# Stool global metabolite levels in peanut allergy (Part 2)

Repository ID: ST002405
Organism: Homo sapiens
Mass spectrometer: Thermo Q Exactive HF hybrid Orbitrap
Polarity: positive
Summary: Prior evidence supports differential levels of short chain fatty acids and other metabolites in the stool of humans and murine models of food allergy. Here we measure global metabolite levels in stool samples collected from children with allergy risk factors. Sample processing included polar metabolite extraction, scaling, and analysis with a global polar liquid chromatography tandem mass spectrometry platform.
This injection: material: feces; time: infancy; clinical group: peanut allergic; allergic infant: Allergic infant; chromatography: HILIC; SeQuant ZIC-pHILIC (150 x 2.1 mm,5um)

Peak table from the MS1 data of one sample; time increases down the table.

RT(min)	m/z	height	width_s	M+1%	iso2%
5.41	124.368	1.2e5	18	-	-
5.41	503.276	1.2e5	28	-	-
5.41	255.131	1.1e5	29	-	-
5.41	372.160	1.0e5	20	-	-
5.45	279.102	1.8e5	32	-	-
5.45	112.088	1.5e5	12	-	-
5.45	280.173	1.3e5	22	37	-
5.45	261.143	1.1e5	22	-	-
5.45	79.042	1.0e5	25	-	-
5.48	240.086	6.3e5	25	-	-
5.48	293.118	4.5e5	33	10	-
5.48	81.034	4.3e5	18	-	-
5.48	116.071	3.5e5	24	-	-
5.48	139.018	1.8e5	14	-	-
5.48	327.099	1.8e5	33	-	-
5.48	215.102	1.7e5	13	-	-
5.48	371.194	1.7e5	22	-	-
5.48	170.093	1.4e5	10	-	-
5.48	118.065	1.4e5	11	-	-
5.48	140.071	1.2e5	18	-	-
5.48	338.343	1.1e5	10	-	-
5.50	229.081	5.5e5	21	-	-
5.50	99.045	4.2e5	14	-	-
5.50	293.115	4.0e5	36	11	-
5.50	240.145	1.7e5	23	-	-
5.50	245.098	1.7e5	25	-	-
5.50	255.133	1.2e5	17	-	-
5.50	174.077	1.1e5	13	-	-
5.55	229.083	5.6e5	22	13	-
5.55	202.181	4.0e5	10	-	-
5.55	155.101	1.9e5	8	-	-
5.55	124.090	1.3e5	12	-	-
5.58	224.110	2.2e5	21	-	-
5.58	124.054	2.0e5	10	-	-
5.58	216.143	2.0e5	41	-	-
5.58	129.075	1.9e5	17	-	-
5.58	195.077	1.8e5	4	-	-
5.58	240.143	1.7e5	29	-	-
5.58	208.087	1.6e5	13	-	-
5.58	201.073	1.2e5	10	-	-
5.58	212.102	1.2e5	28	-	-
5.58	124.089	1.2e5	11	-	-
5.58	86.097	1.2e5	12	-	-
5.58	172.108	1.1e5	22	-	-
5.60	124.064	7.5e5	10	-	-
5.60	150.055	7.4e5	13	6	-
5.60	240.087	6.0e5	26	-	-
5.60	245.101	2.2e5	25	-	-
5.60	276.068	1.9e5	26	-	-
5.60	172.109	1.5e5	23	-	-
5.60	123.712	1.5e5	24	-	-
5.60	144.102	1.3e5	17	-	-
5.60	124.369	1.2e5	9	-	-
5.60	238.109	1.2e5	33	-	-
5.60	105.043	1.2e5	12	-	-
5.60	196.118	1.1e5	21	-	-
5.60	377.144	1.1e5	23	-	-
5.60	124.017	1.0e5	18	-	-
5.60	123.990	1.0e5	12	-	-
5.62	234.135	3.6e5	54	13	-
5.62	300.340	3.5e5	14	-	-
5.62	227.102	2.9e5	9	-	-
5.62	505.292	2.8e5	36	44	-
5.62	231.135	2.2e5	22	-	-
5.62	224.060	1.7e5	31	-	-
5.62	124.066	1.5e5	12	-	-
5.62	280.136	1.3e5	21	-	-
5.62	142.087	1.2e5	22	-	-
5.62	290.169	1.2e5	71	-	-
5.62	453.230	1.1e5	23	-	-
5.65	265.152	4.3e5	15	-	-
5.65	246.098	3.5e5	7	-	-
5.65	215.103	3.4e5	19	-	-
5.65	118.066	2.2e5	15	-	-
5.65	180.102	1.2e5	25	-	-
5.67	124.015	6.3e5	7	-	-
5.67	247.128	4.8e5	10	-	-
5.67	130.066	4.3e5	22	-	-
5.67	505.297	2.8e5	24	-	-
5.67	206.028	2.7e5	16	-	-
5.67	99.045	2.2e5	8	-	-
5.67	276.070	2.1e5	25	-	-
5.67	224.058	1.5e5	29	-	-
5.67	395.201	1.4e5	38	-	-
5.67	221.094	1.1e5	8	-	-
5.67	127.039	1.0e5	15	-	-
5.69	199.083	1.8e5	23	-	-
5.69	239.104	1.5e5	22	-	-
5.69	105.043	1.2e5	12	-	-
5.71	249.090	3.9e5	26	-	-
5.71	269.162	2.8e5	32	-	-
5.71	206.029	1.7e5	18	-	-
5.71	118.066	1.5e5	9	-	-
5.71	196.083	1.3e5	5	-	-
5.71	453.224	1.2e5	33	-	-
5.71	112.088	1.1e5	4	-	-
5.74	228.064	6.7e5	16	11	-
5.74	249.091	4.0e5	29	-	-
5.74	215.103	3.5e5	10	-	-
5.74	286.073	3.0e5	29	16	-
5.74	124.014	2.3e5	8	-	-
5.74	231.133	2.0e5	34	-	-
5.74	213.099	1.5e5	8	-	-
5.74	259.128	1.4e5	29	-	-
5.74	241.014	1.3e5	28	-	-
5.74	201.074	1.2e5	26	-	-
5.74	140.071	1.1e5	13	-	-
5.76	240.101	4.9e5	15	16	-
5.76	235.076	4.4e5	28	11	-
5.76	241.094	2.7e5	16	-	-
5.76	269.160	2.7e5	31	-	-
5.76	216.143	2.6e5	30	-	-
5.76	241.092	2.5e5	15	-	-
5.76	224.091	2.3e5	9	-	-
5.76	146.981	2.0e5	9	-	-
5.76	239.102	1.6e5	19	-	-
5.76	314.087	1.5e5	33	-	-
5.76	75.056	1.3e5	13	-	-
5.76	335.066	1.3e5	23	-	-
5.76	127.040	1.2e5	8	14	-
5.76	290.172	1.2e5	48	-	-
5.76	214.091	1.1e5	12	-	-
5.76	395.205	1.1e5	22	-	-
5.76	377.148	1.1e5	13	-	-
5.78	235.074	4.7e5	25	-	-
5.78	286.076	3.0e5	21	16	-
5.78	196.119	1.7e5	28	-	-
5.78	212.103	1.5e5	25	-	-
5.78	221.096	1.2e5	29	-	-
5.78	132.048	1.0e5	25	-	-
5.78	138.056	1.0e5	15	-	-
5.82	129.075	1.4e5	9	-	-
5.82	251.138	1.1e5	18	-	-
5.84	227.103	6.3e5	31	12	-
5.84	297.089	5.6e5	30	-	-
5.84	240.103	4.9e5	19	-	-
5.84	134.082	4.2e5	8	-	-
5.84	196.083	3.1e5	13	-	-
5.84	265.092	3.0e5	24	16	-
5.84	224.092	3.0e5	20	-	-
5.84	207.025	2.3e5	13	-	-
5.84	277.103	1.6e5	37	-	-
5.84	241.012	1.5e5	26	-	-
5.84	144.103	1.2e5	15	-	-
5.84	103.124	1.1e5	17	-	-
5.86	170.093	6.2e5	24	-	-
5.86	297.087	5.1e5	29	-	-
5.86	234.078	4.6e5	14	-	-
5.86	88.076	4.5e5	31	-	-
5.86	207.024	2.0e5	10	-	-
5.86	503.278	2.0e5	28	-	-
5.86	168.077	1.9e5	19	-	-
5.86	172.097	1.7e5	16	-	-
5.86	277.101	1.5e5	35	-	-
5.86	86.097	1.4e5	59	-	-
5.86	282.141	1.2e5	54	-	-
5.86	154.062	1.1e5	13	-	-
5.86	105.043	1.1e5	22	-	-
5.86	196.145	1.0e5	25	-	-
5.89	234.076	4.0e5	24	12	-
5.89	259.130	1.5e5	32	-	-
5.89	145.050	1.1e5	12	-	-
5.91	117.066	5.4e5	17	-	-
5.91	224.093	2.4e5	9	-	-
5.91	74.097	1.8e5	113	-	-
5.94	236.113	7.2e5	11	-	-
5.94	282.120	5.9e5	24	10	-
5.94	100.040	4.2e5	14	-	-
5.94	184.097	1.5e5	16	-	-
5.94	266.085	1.5e5	22	-	-
5.94	162.059	1.4e5	41	-	-
5.94	258.096	1.1e5	23	-	-
5.96	503.282	1.8e5	19	36	-
5.96	189.039	1.5e5	16	-	-
5.96	168.114	1.2e5	16	-	-
5.96	129.075	1.0e5	6	-	-
6.01	435.255	4.5e5	33	20	-
6.01	295.114	2.7e5	24	18	-
6.01	436.253	1.2e5	27	-	-
6.01	211.106	1.1e5	18	-	-
6.03	236.114	7.4e5	9	7	-
6.03	166.073	6.1e5	21	-	-
6.03	435.251	5.5e5	27	16	-
6.03	118.087	5.0e5	33	-	-
6.03	295.116	2.9e5	20	-	-
6.03	228.084	1.7e5	41	-	-
6.03	173.129	1.4e5	26	-	-
6.03	200.036	1.1e5	27	-	-
6.06	294.253	3.6e5	40	-	-
6.06	101.080	2.5e5	16	-	-
6.06	213.099	2.5e5	33	-	-
6.06	154.050	2.4e5	19	-	-
6.06	269.106	1.7e5	22	-	-
6.09	289.140	6.9e5	23	-	-
6.09	203.103	6.1e5	25	-	-
6.09	186.113	3.4e5	32	-	-
6.09	189.096	2.2e5	26	-	-
6.09	184.097	1.4e5	32	-	-
6.09	246.133	1.1e5	32	-	-
6.09	112.051	1.1e5	26	-	-
